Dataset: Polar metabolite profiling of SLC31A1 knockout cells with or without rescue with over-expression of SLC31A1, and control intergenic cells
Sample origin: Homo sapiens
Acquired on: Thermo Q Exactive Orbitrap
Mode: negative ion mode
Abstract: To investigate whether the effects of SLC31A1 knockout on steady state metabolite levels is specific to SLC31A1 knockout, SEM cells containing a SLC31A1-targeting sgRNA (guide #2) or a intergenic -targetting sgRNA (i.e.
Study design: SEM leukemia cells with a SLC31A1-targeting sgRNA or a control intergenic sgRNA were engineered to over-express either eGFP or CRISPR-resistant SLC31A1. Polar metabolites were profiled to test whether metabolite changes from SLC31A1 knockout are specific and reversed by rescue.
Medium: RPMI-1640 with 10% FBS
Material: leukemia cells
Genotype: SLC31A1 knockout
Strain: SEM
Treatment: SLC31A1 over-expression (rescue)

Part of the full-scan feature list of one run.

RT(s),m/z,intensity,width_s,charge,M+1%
5,94.981,2.0e7,9,-,-
15,94.981,1.6e7,9,-,-
15,153.997,5.0e6,12,-,-
26,94.981,1.7e7,4,-,-
26,153.997,5.0e6,6,-,-
34,153.997,5.1e6,15,-,-
37,94.981,1.8e7,12,-,-
37,106.041,9.8e6,6,1,5
37,107.036,6.0e6,6,-,-
37,132.057,4.7e6,6,1,7
42,94.981,1.8e7,13,-,-
57,94.981,1.8e7,11,-,-
65,94.981,1.8e7,8,-,-
76,94.981,1.7e7,5,-,-
84,94.981,1.9e7,10,-,-
84,153.997,4.4e6,7,-,-
97,885.551,1.1e7,19,1,51
97,645.390,8.4e6,12,1,34
98,557.337,1.5e7,12,1,35
98,453.290,4.9e6,11,1,20
99,705.411,2.6e7,13,1,33
99,513.311,2.1e7,12,1,31
99,749.437,1.5e7,13,1,39
99,601.364,1.2e7,11,1,41
99,793.464,8.9e6,11,1,47
99,689.416,6.3e6,11,1,35
99,837.490,4.7e6,13,1,52
100,573.332,7.9e7,13,1,33
100,661.385,3.7e7,12,1,34
100,469.285,2.5e7,13,1,25
100,485.279,1.6e8,14,1,23
100,529.306,1.1e8,14,1,27
100,617.358,5.6e7,13,1,33
100,425.258,2.5e7,13,1,26
100,381.232,2.1e7,13,1,19
100,788.547,7.2e6,25,1,44
100,792.540,5.0e6,24,-,-
100,846.588,5.0e6,27,1,52
100,821.576,4.5e6,27,-,-
101,397.227,2.7e8,14,1,20
